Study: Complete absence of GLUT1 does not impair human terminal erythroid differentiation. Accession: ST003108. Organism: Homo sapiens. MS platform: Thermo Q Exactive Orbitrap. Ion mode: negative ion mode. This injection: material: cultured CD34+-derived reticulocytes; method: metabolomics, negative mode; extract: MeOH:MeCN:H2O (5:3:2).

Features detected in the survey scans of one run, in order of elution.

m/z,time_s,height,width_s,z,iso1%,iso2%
145.0856,140,6.7e3,5,-,-,-
110.9741,140,5.8e3,3,-,-,-
257.1026,140,5.0e3,3,-,-,-
131.0698,140,6.6e3,3,-,-,-
596.5257,141,1.5e4,8,-,-,-
536.4060,141,1.1e4,6,-,-,-
117.0541,141,5.3e3,4,-,-,-
221.1539,141,5.2e3,2,-,-,-
450.2962,141,5.1e4,53,-,-,-
769.5016,141,2.1e4,2,-,-,-
265.1805,141,1.9e4,2,-,-,-
426.1867,141,1.7e4,13,-,-,-
340.2028,141,7.8e3,4,-,-,-
419.3001,141,7.4e3,6,-,-,-
201.0757,141,7.0e3,3,-,-,-
85.0278,141,6.4e3,3,-,-,-
761.5787,141,5.8e3,7,-,-,-
100.9659,141,5.7e3,2,-,-,-
476.2775,141,5.7e3,3,-,-,-
275.0541,141,5.5e3,4,-,-,-
113.0228,141,4.2e3,2,-,-,-
339.3263,142,3.4e4,6,1,26,-
235.1697,142,1.9e4,2,-,-,-
75.0071,142,5.7e3,6,-,-,-
367.1604,142,5.4e3,4,-,-,-
635.4785,142,5.3e4,2,-,-,-
417.3035,142,6.8e3,3,-,-,-
704.5972,142,6.2e3,3,-,-,-
225.1852,142,6.2e4,3,1,15,-
911.5647,142,3.5e4,5,1,53,-
575.1740,143,3.4e4,2,-,-,-
173.0443,143,9.8e3,8,-,-,-
118.9253,143,6.2e4,11,-,-,-
824.5484,143,1.8e4,9,-,-,-
249.1855,143,1.6e4,1,-,-,-
116.0338,143,8.1e3,8,-,-,-
727.4420,144,3.5e4,1,1,60,-
539.3379,144,2.8e4,2,-,-,-
271.2275,144,2.7e4,2,-,-,-
773.5325,144,2.5e4,8,-,-,-
524.1109,144,1.8e4,2,-,-,-
747.5158,144,8.4e3,11,-,-,-
514.2388,144,8.3e3,16,-,-,-
201.1123,144,7.7e3,8,-,-,-
696.4543,144,7.7e3,8,-,-,-
285.0647,144,3.4e4,1,-,-,-
227.0214,144,3.1e4,2,-,-,-
501.0867,144,2.2e4,2,-,-,-
301.2168,144,1.9e4,3,-,-,-
225.0613,144,1.9e4,3,-,-,-
211.0454,144,1.4e4,2,-,-,-
763.5685,144,1.3e4,8,-,-,-
858.5274,144,1.1e4,4,-,-,-
529.1380,144,1.0e4,9,-,-,-
845.6093,144,9.3e3,19,-,-,-
849.5632,144,9.1e3,5,-,-,-
409.2716,144,8.1e3,4,-,-,-
788.5811,144,7.2e3,11,-,-,-
466.3294,144,1.2e4,12,-,-,-
309.2433,144,1.0e4,4,-,-,-
779.5572,144,6.8e3,3,-,-,-
365.3419,145,4.9e4,5,1,35,-
788.5179,145,1.8e4,4,-,-,-
590.3822,145,9.5e3,3,-,-,-
555.2656,145,6.0e3,9,-,-,-
451.2902,145,4.2e4,29,1,35,-
377.2724,145,4.2e4,30,-,-,-
762.5070,145,2.9e4,5,1,36,-
835.5324,145,2.8e4,8,-,-,-
725.4899,145,2.7e4,9,-,-,-
684.9565,145,2.1e4,2,-,-,-
251.2011,145,1.4e4,3,-,-,-
705.4791,145,1.4e4,8,-,-,-
255.1962,145,1.1e4,6,-,-,-
387.2932,145,1.0e4,16,-,-,-
771.5735,145,9.4e3,9,-,-,-
536.4060,145,8.9e3,2,-,-,-
179.0550,145,8.1e3,10,-,-,-
215.1280,145,7.8e3,5,-,-,-
195.9047,145,7.5e3,4,-,-,-
472.2583,145,6.3e3,14,-,-,-
859.5320,145,6.1e3,7,-,-,-
397.3320,145,1.2e4,5,-,-,-
671.9490,145,1.0e4,14,-,-,-
474.2219,145,9.4e3,16,-,-,-
311.2588,145,9.4e3,2,-,-,-
790.5953,145,9.1e3,11,-,-,-
216.0124,145,8.5e3,10,-,-,-
339.2898,146,2.5e4,2,-,-,-
543.4807,146,1.2e4,5,-,-,-
187.0965,146,5.2e4,4,-,-,-
539.3377,146,4.6e4,2,-,-,-
199.1330,146,1.7e4,4,-,-,-
774.5351,146,1.3e4,5,-,-,-
861.5492,147,3.2e4,4,1,53,-
602.3332,147,2.3e4,2,-,-,-
755.3460,147,2.2e4,2,-,-,-
773.3567,147,1.2e4,2,-,-,-
696.9564,147,9.9e3,3,-,-,-
340.2028,147,8.5e3,6,-,-,-
780.5913,147,6.7e3,2,-,-,-
239.1283,147,6.6e3,9,-,-,-
347.1531,147,3.1e4,2,-,-,-
431.3169,147,1.3e4,3,-,-,-
871.4428,147,7.9e3,4,-,-,-
149.9931,147,7.1e3,13,-,-,-
118.9253,148,6.1e4,5,-,-,-
745.5027,148,2.4e4,5,1,75,-
173.0807,148,5.4e4,2,-,-,-
277.2168,148,4.8e4,2,1,25,-
723.9797,148,2.7e4,7,-,-,-
762.5623,148,2.6e4,8,-,-,-
404.3277,148,1.8e4,22,-,-,-
161.9343,148,1.2e4,24,-,-,-
713.4894,148,1.2e4,10,-,-,-
759.6164,148,1.1e4,9,-,-,-
371.0655,148,1.0e4,4,-,-,-
846.6201,148,9.8e3,6,-,-,-
503.2083,148,9.7e3,22,-,-,-
754.5025,148,9.2e3,4,-,-,-
218.8515,148,8.3e3,12,-,-,-
330.2909,148,8.3e3,20,-,-,-
361.2774,148,8.3e3,9,-,-,-
683.9487,148,8.1e3,2,-,-,-
161.0991,148,7.3e3,7,-,-,-
502.2937,148,6.7e3,2,-,-,-
122.0313,148,6.0e3,8,-,-,-
613.5592,148,5.9e3,8,-,-,-
144.1097,148,5.6e3,3,-,-,-
128.9580,148,5.6e3,4,-,-,-
541.4256,148,4.1e4,8,1,33,-
833.6097,148,1.3e4,9,-,-,-
715.6098,148,1.1e4,9,-,-,-
858.6211,148,1.1e4,9,-,-,-
799.5480,148,1.1e4,8,-,-,-
726.5441,148,9.0e3,37,-,-,-
475.3901,148,8.7e3,2,-,-,-
849.5967,148,8.6e3,5,-,-,-
417.3035,148,7.5e3,5,-,-,-
188.0998,148,6.9e3,3,-,-,-
612.3299,148,6.7e3,6,-,-,-
639.1273,148,6.4e3,7,-,-,-
500.2777,148,5.5e3,4,-,-,-
283.2275,149,8.4e3,3,-,-,-
157.0493,149,8.3e3,9,-,-,-
215.0319,149,6.5e3,20,-,-,-
129.0178,149,8.3e3,14,-,-,-
754.5749,149,7.1e3,4,-,-,-
640.3515,150,5.3e4,2,1,53,-
239.2011,150,5.2e4,2,-,-,-
373.1867,150,1.2e4,2,-,-,-
643.5759,150,9.4e3,22,-,-,-
392.3193,150,8.0e3,5,-,-,-
185.1535,150,7.4e3,23,-,-,-
157.0857,150,6.4e4,2,-,-,-
888.5683,150,5.9e4,6,-,-,-
171.1378,150,4.5e4,2,-,-,-
347.1531,150,2.9e4,2,-,-,-
797.5325,150,2.2e4,3,1,53,-
431.2106,150,1.5e4,4,-,-,-
452.2778,150,1.0e4,4,-,-,-
409.2715,150,8.8e3,11,-,-,-
211.1331,150,5.7e3,8,-,-,-
238.0942,150,5.5e3,4,-,-,-
556.3037,150,3.0e4,3,1,28,-
460.3429,150,1.5e4,2,-,-,-
88.0387,150,6.6e3,11,-,-,-
706.5710,150,5.7e3,6,-,-,-
250.1444,151,1.8e4,3,-,-,-
146.9646,151,4.5e3,3,-,-,-
433.2622,151,4.5e3,3,-,-,-
187.1329,151,5.2e3,5,-,-,-
385.3069,152,4.6e4,2,-,-,-
138.0182,152,3.5e4,38,-,-,-
361.2623,152,2.8e4,2,-,-,-
635.4523,152,1.8e4,4,1,57,-
611.4075,152,1.6e4,4,1,41,-
388.2814,152,1.4e4,2,-,-,-
325.2855,152,1.1e4,2,-,-,-
273.1341,152,9.2e3,4,-,-,-
327.2537,152,7.8e3,5,-,-,-
854.5905,152,7.8e3,5,-,-,-
598.3698,152,7.7e3,21,-,-,-
85.0278,152,7.5e3,9,-,-,-
145.0493,152,6.6e3,4,-,-,-
113.0228,152,6.2e3,5,-,-,-
311.2589,152,5.8e3,3,-,-,-
535.3508,152,5.6e3,4,-,-,-
464.2775,152,3.9e4,4,1,25,-
819.5943,152,1.9e4,30,-,-,-
889.5715,152,1.7e4,7,-,-,-
378.3030,152,9.9e3,10,-,-,-
313.2383,152,8.9e3,2,-,-,-
150.0005,152,8.1e3,15,-,-,-
285.2432,152,7.8e3,3,-,-,-
197.0133,152,6.9e3,6,-,-,-
776.5792,152,6.1e3,4,-,-,-
221.0811,152,5.0e3,3,-,-,-
913.5804,152,4.1e4,5,1,50,18
729.5630,152,1.0e4,23,-,-,-
158.0809,152,6.1e3,4,-,-,-
92.9997,152,5.5e3,5,-,-,-
100.9243,153,5.4e3,3,-,-,-
455.2469,153,1.8e4,4,-,-,-
367.2435,153,6.4e3,4,-,-,-
536.2998,153,5.0e3,2,-,-,-
848.5852,154,5.9e3,8,-,-,-
595.3878,154,1.3e4,3,-,-,-
696.9565,154,9.5e3,5,-,-,-
596.1214,154,6.7e3,4,-,-,-
716.6121,154,6.4e3,5,-,-,-
313.1649,154,4.8e3,2,-,-,-
385.3069,154,3.8e4,2,1,25,-
478.2933,154,2.3e4,4,-,-,-
136.8973,154,1.5e4,3,-,-,-
399.3224,154,8.5e3,2,-,-,-
306.1343,155,1.9e4,2,-,-,-
509.2601,155,9.5e3,8,-,-,-
808.5129,156,6.2e4,22,1,57,-
712.4835,156,5.0e4,3,-,-,-
834.5285,156,4.8e4,21,-,-,-
818.5910,156,4.4e4,22,-,-,-
614.3576,156,4.4e4,2,-,-,-
699.9792,156,4.4e4,6,2,55,-
786.5298,156,4.3e4,15,-,-,-
838.5588,156,4.2e4,17,-,-,-
838.4324,156,3.5e4,5,1,59,25
427.2181,156,3.2e4,2,-,-,-
910.4537,156,3.1e4,6,1,64,30
589.3356,156,2.5e4,4,1,42,-
864.4475,156,2.5e4,2,1,40,-
473.2196,156,2.1e4,28,-,-,-
816.5762,156,1.9e4,7,1,42,-
760.5131,156,1.9e4,8,1,32,-
842.5907,156,1.7e4,8,1,48,-
529.1374,156,1.7e4,4,-,-,-
705.9802,156,1.7e4,2,-,-,-
573.3098,156,1.6e4,4,-,-,-
692.9732,156,1.5e4,4,-,-,-
832.5107,156,1.4e4,4,-,-,-
672.4533,156,1.4e4,5,-,-,-
840.5723,156,1.3e4,8,1,40,-
725.9928,156,1.3e4,7,-,-,-
858.5256,156,1.1e4,5,-,-,-
702.5429,156,1.0e4,5,-,-,-
784.5130,156,9.9e3,9,-,-,-
138.8944,156,9.5e3,8,-,-,-
782.4973,156,9.1e3,19,-,-,-
663.4870,156,8.8e3,18,-,-,-
761.5790,156,8.8e3,23,-,-,-
877.5086,156,8.5e3,12,-,-,-
828.5745,156,8.5e3,11,-,-,-
844.4798,156,7.8e3,11,-,-,-
764.5780,156,7.7e3,11,-,-,-
298.0465,156,7.7e3,4,-,-,-
247.1698,156,7.3e3,3,-,-,-
472.2586,156,7.2e3,6,-,-,-
902.5213,156,7.1e3,5,-,-,-
298.1559,156,6.4e3,3,-,-,-
801.5025,156,6.3e3,12,-,-,-
639.1279,156,5.9e3,2,-,-,-
133.9902,156,5.8e3,4,-,-,-
179.0549,156,5.3e3,5,-,-,-
500.2774,156,5.0e3,3,-,-,-
461.1156,156,2.4e4,4,1,46,-
797.5332,156,1.8e4,5,-,-,-
475.3899,156,8.3e3,8,-,-,-
736.5489,156,8.2e3,4,-,-,-
307.1941,156,6.0e3,4,-,-,-
219.1019,156,5.8e3,8,-,-,-
779.5594,157,1.0e4,11,-,-,-
584.5150,157,8.8e3,3,-,-,-
135.0491,157,7.5e3,14,-,-,-
229.1074,157,5.3e3,4,-,-,-
112.0388,157,4.6e3,3,-,-,-
550.3142,157,2.3e4,5,1,29,-
419.3004,157,1.9e4,2,-,-,-
393.3008,157,1.5e4,2,-,-,-
341.2693,157,1.4e4,4,-,-,-
288.0721,157,8.3e3,16,-,-,-
722.9718,157,7.3e3,11,-,-,-
146.9645,157,6.7e3,12,-,-,-
555.2657,157,6.4e3,6,-,-,-
353.1992,157,5.6e3,4,-,-,-
207.1381,157,5.3e3,5,-,-,-
301.2168,157,2.6e4,3,-,-,-
297.2430,158,3.6e4,3,-,-,-
341.1966,158,1.7e4,3,-,-,-
171.0650,158,6.6e3,11,-,-,-
170.0446,158,6.5e3,3,-,-,-
72.9914,158,5.5e3,8,-,-,-
543.3239,158,5.7e4,2,-,-,-
570.3435,158,3.9e4,2,-,-,-
434.3176,158,2.3e4,2,-,-,-
583.5122,158,1.6e4,4,-,-,-
387.2026,158,1.6e4,4,-,-,-
231.1747,158,8.7e3,3,-,-,-
754.5735,158,7.6e3,7,-,-,-
576.3300,159,9.7e3,4,-,-,-
552.2018,159,7.8e3,7,-,-,-
128.9580,159,5.6e3,4,-,-,-
241.1075,159,5.0e3,4,-,-,-
151.0051,159,7.9e3,2,-,-,-
187.0601,159,5.5e3,3,-,-,-
167.0364,160,4.3e4,3,-,-,-
609.5276,160,4.2e4,2,1,43,-
298.0459,160,3.7e4,2,-,-,-
74.9891,160,3.7e4,2,-,-,-
299.0434,160,3.3e4,2,-,-,-
166.0429,160,2.5e4,4,-,-,-
92.0200,160,1.6e4,2,-,-,-
243.0528,160,1.2e4,2,-,-,-
852.5598,160,6.1e3,5,-,-,-
168.0290,160,6.0e3,10,-,-,-
847.5814,160,1.2e4,27,-,-,-
273.1341,160,6.7e3,7,-,-,-
551.1972,160,6.6e3,8,-,-,-
182.9874,160,4.3e3,4,-,-,-
844.6062,161,2.1e4,18,-,-,-
569.2007,161,1.4e4,2,-,-,-
912.4622,161,6.8e3,6,-,-,-
653.4582,161,6.0e3,4,-,-,-
515.2139,161,2.4e4,2,-,-,-
571.5120,161,2.3e4,2,1,39,-
711.4469,161,2.1e4,2,-,-,-
736.4920,161,1.5e4,13,1,53,-
586.3553,161,9.5e3,8,-,-,-
696.9563,161,9.0e3,6,-,-,-
863.5632,161,8.1e3,7,-,-,-
218.8515,161,8.1e3,6,-,-,-
877.5090,161,7.8e3,8,-,-,-
159.1014,161,7.1e3,14,-,-,-
478.2933,162,3.2e4,4,1,24,-
154.9642,162,8.1e3,4,-,-,-
641.2941,162,6.5e3,8,-,-,-
271.1184,162,5.4e3,4,-,-,-
113.0228,162,5.1e3,3,-,-,-
759.6173,162,8.7e3,15,1,49,-
788.5804,162,7.7e3,7,-,-,-
238.9122,162,7.5e3,8,-,-,-
772.5270,162,7.3e3,4,-,-,-
118.0283,162,6.6e3,8,-,-,-
73.0278,162,6.4e3,8,-,-,-
299.2588,162,2.8e4,3,-,-,-
514.2396,162,5.9e3,3,-,-,-
582.3772,163,4.9e4,9,1,31,-
778.5578,163,1.6e4,17,-,-,-
771.5733,163,7.4e3,4,-,-,-
243.1232,163,4.8e3,4,-,-,-
585.3512,163,3.3e4,8,-,-,-
642.5746,163,2.7e4,11,-,-,-
378.3031,163,1.1e4,8,-,-,-
807.5856,163,7.6e3,24,-,-,-
475.3912,163,7.3e3,3,-,-,-
854.5909,163,6.9e3,6,-,-,-
199.0966,163,6.5e3,8,-,-,-
152.0340,163,6.2e3,9,-,-,-
94.9234,163,5.5e3,3,-,-,-
784.5122,163,5.1e3,9,-,-,-
776.5792,163,4.9e3,2,-,-,-
115.9191,164,6.1e4,33,-,-,-
558.3327,164,6.0e4,9,1,29,30
337.3110,164,2.0e4,4,-,-,-
508.3395,164,1.3e4,8,-,-,-
239.1283,164,8.1e3,8,-,-,-
431.3168,164,7.5e3,2,-,-,-
844.4798,164,6.8e3,4,-,-,-
476.3847,164,6.1e3,12,-,-,-
169.0646,164,8.5e3,14,-,-,-
571.5120,164,3.4e4,2,-,-,-
640.2916,164,1.7e4,10,-,-,-
158.0809,164,5.5e3,5,-,-,-
367.2434,165,6.1e3,12,-,-,-
393.3008,165,1.7e4,2,-,-,-
125.0229,165,9.3e3,3,-,-,-
179.0549,165,4.9e3,7,-,-,-
437.3267,166,2.5e4,2,1,30,-
608.5253,166,1.2e4,8,-,-,-
823.5719,166,7.8e3,3,-,-,-
613.5588,166,7.1e3,11,-,-,-
345.2824,166,6.2e3,6,-,-,-
831.6747,166,5.8e3,9,-,-,-
187.0601,166,5.7e3,3,-,-,-
785.6691,166,2.0e4,9,-,-,-
327.2537,166,1.1e4,2,-,-,-
578.3458,166,1.1e4,4,-,-,-
862.5559,166,6.6e3,5,-,-,-
155.1064,166,5.6e3,2,-,-,-
773.5333,167,3.4e4,10,1,39,-
183.0440,167,2.8e4,29,-,-,-
381.3372,167,1.6e4,2,-,-,-
144.0441,167,1.5e4,8,-,-,-
619.4831,167,1.1e4,6,-,-,-
704.5971,167,9.9e3,12,-,-,-
173.1171,167,9.4e3,22,-,-,-
555.2656,167,7.9e3,7,-,-,-
677.4485,167,7.4e3,3,-,-,-
564.3300,167,6.6e3,5,-,-,-
495.2996,167,6.0e3,3,-,-,-
433.2623,167,5.9e3,5,-,-,-
